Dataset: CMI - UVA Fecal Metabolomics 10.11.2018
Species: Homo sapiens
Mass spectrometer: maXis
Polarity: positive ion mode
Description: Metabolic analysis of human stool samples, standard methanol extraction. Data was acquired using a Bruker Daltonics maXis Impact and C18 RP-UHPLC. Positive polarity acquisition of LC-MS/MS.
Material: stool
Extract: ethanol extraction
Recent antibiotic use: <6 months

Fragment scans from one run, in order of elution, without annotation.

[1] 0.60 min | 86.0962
85.9626 11
86.0601 23
86.0970 100

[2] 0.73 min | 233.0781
84.9591 36
85.0274 7
86.0972 7
105.0331 14
113.9655 15
120.0669 12
125.9850 15
132.9775 7
143.9944 16
144.0703 7
144.9577 12
145.0120 11
145.9724 8
147.0022 6
160.9926 9
165.1073 9
173.0387 8
181.0378 9
183.0227 13
218.0678 7
228.0608 8
233.0782 100

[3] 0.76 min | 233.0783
77.0371 8
84.9599 45
86.0979 11
116.9615 10
119.9267 8
125.9811 11
128.0697 7
132.9198 7
143.9935 13
146.9757 11
148.0093 8
153.9581 8
162.9629 8
163.0061 7
168.0977 9
180.9779 13
191.0235 11
193.0034 8
196.0974 7
209.0377 7
213.9231 9
233.0798 100

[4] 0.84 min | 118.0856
83.0316 10
92.0507 6
99.0469 17
101.0606 10
118.0853 100

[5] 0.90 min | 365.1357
84.0701 8
91.0560 9
95.0571 8
97.0959 9
108.0484 11
112.8992 8
125.0627 8
144.1019 9
148.0876 8
168.0754 8
172.9845 10
179.9369 8
182.9903 8
191.0263 9
199.0163 8
227.0420 8
234.0046 9
245.0055 11
247.0807 9
329.1826 12
338.1825 10
365.1400 100

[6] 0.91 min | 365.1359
113.0221 60
161.0966 100
171.0186 55
172.9216 96
185.0496 72
190.8767 53
200.8555 79
202.9526 60
209.0184 53
211.0861 60
212.9191 51
216.9707 77
223.0546 79
243.1036 81
246.0380 87
250.8633 64
269.1135 98
269.1737 72
274.0667 57
318.0587 68
345.2079 85
360.9186 83

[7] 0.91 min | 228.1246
77.0377 14
84.9596 13
99.0451 7
105.0320 42
111.0777 5
112.0459 6
127.0760 9
139.1132 8
142.0852 9
149.0126 6
149.0592 100
150.0587 8
161.0115 7
163.0362 5
165.0015 5
167.0654 19
177.0552 18
177.9784 7
180.9448 6
191.0822 6
210.1738 6
211.0984 10

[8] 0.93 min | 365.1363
83.0639 10
85.0308 8
109.0776 6
122.1010 8
142.0460 7
146.9958 7
155.0009 6
175.0239 8
197.0137 9
243.0972 8
249.0357 10
249.2518 10
274.9146 8
283.0554 7
285.0627 7
331.0684 8
332.6596 13
334.9146 6
348.1855 6
352.9711 6
362.9322 7
365.1389 100

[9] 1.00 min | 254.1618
97.9660 16
100.0501 10
105.0318 10
112.1124 15
121.0670 12
125.0747 11
137.0434 51
141.9564 12
159.0202 9
163.0729 23
170.0633 9
185.0511 16
194.1275 24
195.1129 97
200.0777 10
214.9376 11
226.9077 13
236.9818 16
237.0667 13
237.1791 10
238.1559 10
254.1601 100

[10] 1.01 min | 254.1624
86.0973 7
91.0524 9
95.0834 8
105.0332 9
118.0248 8
120.0797 12
122.0954 15
124.0651 7
125.0684 11
137.0464 63
151.0664 8
163.0765 10
164.1208 8
167.1194 20
194.1331 19
195.1127 100
197.0897 8
203.8738 7
220.1113 7
225.0596 8
236.1221 7
254.1611 97

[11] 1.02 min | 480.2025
120.0800 95
121.0854 3
166.0871 100
167.0899 16

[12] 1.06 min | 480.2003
120.0806 83
121.0843 7
166.0872 100
167.0921 10
310.0647 4
337.0951 3
407.0598 5

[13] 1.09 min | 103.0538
77.0391 18
78.0476 5
84.9572 22
85.0267 3
103.0535 100

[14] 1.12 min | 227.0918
78.0456 7
83.0484 6
93.0684 10
103.0542 17
105.0320 44
120.0796 18
121.0819 10
123.0460 7
149.0598 100
150.0377 8
150.0510 9
153.9927 6
156.0902 8
159.1112 8
163.1024 6
166.0881 21
167.0664 22
168.0728 7
189.9276 7
209.0965 7
211.0939 12
211.1445 9

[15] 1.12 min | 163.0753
77.0375 6
84.9595 100
85.0104 5
85.0255 6
86.9536 5
91.0350 6
98.0945 7
98.9397 5
99.0445 6
103.0496 11
105.0338 61
106.0356 5
107.0330 6
111.0215 5
113.0218 4
115.9560 10
116.0547 9
117.9166 7
120.0822 44
135.9478 5
136.9526 5
163.0753 27

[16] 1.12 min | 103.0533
77.0376 12
78.0417 4
84.9001 3
84.9593 14
95.0510 10
103.0540 100

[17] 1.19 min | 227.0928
89.0373 9
91.0560 12
95.0665 10
99.0679 8
103.0519 8
105.0303 25
110.1014 9
120.0797 13
129.9103 9
134.0390 12
137.0635 10
145.0272 10
149.0596 100
167.0333 12
167.0741 55
168.0704 10
177.0555 23
178.9981 8
187.1013 8
209.0923 11
210.1278 9
215.0225 8

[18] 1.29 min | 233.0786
84.9589 35
86.0612 12
100.9704 10
106.0360 8
125.9899 13
132.1073 8
137.0686 11
142.0189 9
143.9972 11
144.9539 12
152.0711 17
161.1313 8
162.0359 8
162.9691 19
163.0126 9
165.0868 8
179.1122 10
197.0072 7
205.0421 8
208.8307 8
211.0122 8
233.0790 100

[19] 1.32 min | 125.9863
79.0515 6
84.9595 100
97.0646 5
102.9704 10
125.9853 4

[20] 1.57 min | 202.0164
83.0463 20
84.0848 28
84.9603 51
86.0989 20
102.9681 44
118.9412 39
128.9265 19
136.9531 45
137.0937 26
141.9616 100
145.0204 20
147.0344 17
159.0534 20
159.9703 43
160.9665 19
161.0123 25
162.0128 20
166.0986 27
178.9767 17
180.0336 18
183.1021 18
189.0430 24

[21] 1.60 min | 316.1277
105.0335 24
149.0597 100
150.0650 13

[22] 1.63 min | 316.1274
105.0333 37
106.0347 5
149.0599 100
150.0635 12

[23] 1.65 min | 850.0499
165.9437 6
182.9664 11
228.9168 6
236.9630 5
245.9316 10
249.0166 6
267.9435 7
297.9307 7
315.9437 6
320.0632 5
361.0034 5
366.0158 6
391.9437 5
519.4241 5
522.4072 7
543.9581 11
557.0636 6
655.9930 5
675.9838 9
807.9985 100
808.9992 27
850.0526 10

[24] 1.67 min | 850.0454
125.9947 4
182.9693 4
187.9250 4
246.9221 9
248.9116 5
249.8995 4
295.9974 4
324.9332 4
339.9579 4
359.9474 5
451.9684 4
529.7927 4
563.9644 4
564.9601 6
610.2087 4
663.9279 4
675.9764 13
693.9919 4
807.9128 8
808.0027 100
809.0031 19
850.0552 12

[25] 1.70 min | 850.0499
166.9315 7
175.9825 10
213.9763 7
214.0551 8
226.9105 13
227.9282 19
228.9092 11
245.9380 10
246.9212 14
277.9288 8
282.9029 7
319.9374 10
320.9411 7
493.9841 9
507.1094 7
563.9664 17
623.6785 9
656.0002 9
807.9879 100
808.8178 9
809.0141 25
850.0535 19

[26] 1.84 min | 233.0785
84.9601 19
85.0298 6
90.9760 5
99.9939 4
102.9678 4
125.9860 13
128.9857 6
130.9433 4
135.1158 5
143.9987 6
147.0014 4
155.1089 6
162.0090 8
162.9786 5
163.0215 4
173.0799 13
176.0238 4
180.9774 4
181.0396 5
191.9400 4
197.0150 5
233.0798 100

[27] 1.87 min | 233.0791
84.9570 26
85.0294 12
102.9687 7
105.0346 16
111.0777 7
125.9840 16
132.9734 6
134.9751 7
136.9333 6
143.9978 16
144.9605 5
145.0173 8
155.1070 5
169.0205 5
175.0155 5
181.0382 14
199.0022 6
202.9686 6
209.0652 6
211.0121 7
227.9719 5
233.0791 100

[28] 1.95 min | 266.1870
95.0608 31
105.0343 25
124.0876 15
135.0398 16
137.0935 15
149.0135 22
160.9916 23
163.0275 16
179.0071 15
181.0406 15
183.0184 14
184.9899 13
191.0283 17
192.9991 14
196.0589 14
205.0554 16
211.0147 22
219.1497 27
220.1445 17
221.0426 18
249.1718 25
266.1892 100

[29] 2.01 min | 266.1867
83.0586 12
95.0607 25
98.9744 11
103.0522 12
118.9456 9
128.9681 9
173.9726 8
179.0008 8
181.0383 10
191.0195 8
219.0181 11
219.1478 12
221.0271 20
231.1506 8
237.1575 17
238.1641 11
248.1688 10
248.9993 8
249.1558 9
250.1680 12
260.0389 8
266.1862 100

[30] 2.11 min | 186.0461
84.9594 100
97.0660 11
98.0575 13
102.9682 25
116.9802 28
122.9567 15
123.0749 14
125.9787 17
126.9686 14
128.9536 19
139.1091 13
140.0680 11
141.9629 22
143.9912 14
145.0276 16
159.0209 16
161.1071 13
161.9660 13
163.0263 12
163.9380 11
169.1267 18
181.0231 26
